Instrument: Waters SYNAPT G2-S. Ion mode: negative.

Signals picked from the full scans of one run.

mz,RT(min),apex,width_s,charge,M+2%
243.033,6.74,3.7e2,8,-,-
393.029,6.76,7.7e2,9,1,-
362.070,6.76,5.1e2,9,-,-
183.138,6.76,4.5e2,6,-,-
483.185,6.76,3.6e2,4,-,-
257.176,6.76,2.6e2,17,-,-
395.045,6.76,2.3e2,7,-,-
268.155,6.78,1.5e3,11,-,-
403.233,6.78,1.5e3,5,-,-
621.326,6.78,1.0e3,5,-,-
345.157,6.78,5.6e2,4,-,-
404.177,6.78,4.9e2,10,-,-
395.042,6.78,2.6e2,14,-,-
301.202,6.78,1.5e2,8,-,-
445.244,6.78,1.5e2,8,-,-
212.129,6.80,2.3e3,5,-,-
541.030,6.80,7.1e2,40,-,-
404.173,6.80,5.0e2,11,-,-
130.966,6.80,4.8e2,8,-,-
409.188,6.80,4.6e2,12,-,-
509.273,6.80,3.2e2,11,-,-
350.167,6.80,2.2e2,9,-,-
270.172,6.82,2.3e3,4,-,-
364.997,6.82,2.2e3,9,1,-
273.077,6.82,1.3e3,10,1,-
215.128,6.82,1.0e3,4,-,-
288.127,6.82,8.6e2,12,1,-
248.129,6.82,8.4e2,7,-,-
421.160,6.82,3.5e2,12,-,-
453.142,6.82,2.9e2,17,-,-
153.019,6.82,2.6e2,29,-,-
314.055,6.82,2.6e2,9,-,-
497.083,6.82,1.8e2,8,-,-
255.160,6.84,1.5e3,5,-,-
341.160,6.84,1.3e3,7,-,-
385.087,6.84,1.3e3,7,1,-
281.139,6.84,7.7e2,16,-,-
415.097,6.84,7.2e2,6,-,-
377.175,6.84,5.6e2,8,-,-
973.189,6.84,3.3e2,37,-,-
